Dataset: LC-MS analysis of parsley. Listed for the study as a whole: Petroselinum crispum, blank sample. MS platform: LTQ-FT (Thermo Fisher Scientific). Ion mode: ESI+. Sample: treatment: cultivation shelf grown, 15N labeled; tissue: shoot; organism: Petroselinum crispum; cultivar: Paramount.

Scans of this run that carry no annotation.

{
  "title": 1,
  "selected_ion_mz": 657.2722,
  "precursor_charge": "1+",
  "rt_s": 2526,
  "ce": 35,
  "mass_to_charge": [577.2957,603.3884,610.9288,620.5339,621.3705,638.5538,639.3284],
  "abundance": [7,3,2,4,16,17,100]
}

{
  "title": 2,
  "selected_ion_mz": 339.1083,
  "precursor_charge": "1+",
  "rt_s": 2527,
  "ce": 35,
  "mass_to_charge": [119.0609,146.9912,320.1488,321.2566],
  "abundance": [2,100,2,14]
}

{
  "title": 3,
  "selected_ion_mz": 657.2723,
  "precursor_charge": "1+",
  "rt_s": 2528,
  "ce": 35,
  "mass_to_charge": [577.4366,603.4658,613.3097,621.2792,638.4655,639.3218],
  "abundance": [5,2,2,16,18,100]
}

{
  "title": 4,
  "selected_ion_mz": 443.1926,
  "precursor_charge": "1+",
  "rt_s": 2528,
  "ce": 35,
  "mass_to_charge": [203.1687,233.0408,263.1464,281.1679,327.1326,353.0464,355.9661,368.9399,378.8372,399.2216,414.4214,415.6627,425.2592,425.9688,428.7072,434.8701],
  "abundance": [5,5,15,7,17,10,10,20,11,55,7,11,100,6,6,6]
}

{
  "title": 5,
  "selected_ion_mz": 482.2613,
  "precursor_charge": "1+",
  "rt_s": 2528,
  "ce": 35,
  "mass_to_charge": [153.0894,170.9480,183.0577,272.9019,287.2609,294.2879,295.2715,301.1322,308.0857,321.1683,327.9576,378.3423,388.4109,392.0833,392.9671,395.4538,411.4938,423.3884,426.7416,439.3767,441.3962,444.6695,445.3253,445.9980,454.4860,463.3302,464.5364,475.4982],
  "abundance": [37,100,11,11,10,18,13,10,13,16,10,9,13,11,12,10,24,13,19,12,10,65,13,17,9,23,68,11]
}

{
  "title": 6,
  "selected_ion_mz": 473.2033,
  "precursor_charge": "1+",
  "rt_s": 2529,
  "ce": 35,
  "mass_to_charge": [182.9702,207.1315,225.0437,253.1836,267.1170,289.1888,303.0272,307.1109,320.8890,322.1609,333.0696,341.1466,353.0961,385.4317,387.1470,389.1770,395.1720,402.4002,409.4206,410.4035,427.1962,429.2097,437.3544,439.3486,442.9794,445.2805,454.6935,455.4088],
  "abundance": [2,5,10,4,9,4,4,4,4,2,2,5,4,3,4,2,4,7,6,5,5,100,6,3,6,3,23,39]
}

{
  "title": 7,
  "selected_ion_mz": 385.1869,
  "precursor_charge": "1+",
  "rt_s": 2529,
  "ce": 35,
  "mass_to_charge": [163.0838,179.1362,205.0624,223.0946,367.3796],
  "abundance": [2,3,34,100,3]
}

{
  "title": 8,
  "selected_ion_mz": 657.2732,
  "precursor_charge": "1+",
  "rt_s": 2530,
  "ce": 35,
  "mass_to_charge": [603.4433,621.1513,638.5674,639.4023],
  "abundance": [2,13,20,100]
}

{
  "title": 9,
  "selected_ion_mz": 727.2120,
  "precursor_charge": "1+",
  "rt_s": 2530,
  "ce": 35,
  "mass_to_charge": [271.1634,313.2023,317.2449,403.2573,433.1663,479.1801,565.1024,595.0834,708.3478,709.3067],
  "abundance": [100,2,4,3,94,4,94,2,3,4]
}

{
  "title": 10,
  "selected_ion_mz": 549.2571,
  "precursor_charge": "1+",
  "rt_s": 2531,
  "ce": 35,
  "mass_to_charge": [175.1833,192.9847,211.0962,219.2162,242.9811,255.1231,301.1317,341.2688,351.2624,357.2606,369.1285,371.1011,373.0687,387.2155,400.1168,417.0419,429.2609,441.2809,463.3679,467.0686,473.4001,495.2904,502.8878,503.5839,505.1304,513.3790,530.4656,531.3422],
  "abundance": [21,13,100,31,5,36,63,16,9,8,12,7,77,25,4,37,5,5,12,7,7,8,21,7,9,19,40,72]
}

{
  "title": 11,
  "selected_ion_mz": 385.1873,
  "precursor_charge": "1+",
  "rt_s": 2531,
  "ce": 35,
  "mass_to_charge": [163.0952,179.1270,205.1514,223.0849,367.1233],
  "abundance": [4,2,33,100,4]
}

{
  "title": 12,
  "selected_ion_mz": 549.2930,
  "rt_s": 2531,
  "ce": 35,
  "mass_to_charge": [175.1631,193.1193,201.1096,211.1553,219.0962,237.2352,254.9082,297.3317,301.1842,323.1614,367.3635,369.2094,371.2783,373.1052,387.1719,416.4569,417.2686,474.1721,489.2714,503.3952,504.2280,505.3564,513.4069,515.4597,518.9726,530.3255,531.2368,540.0737],
  "abundance": [19,28,8,100,13,10,19,6,31,8,5,5,19,78,17,8,9,4,6,7,8,10,5,5,7,28,64,10]
}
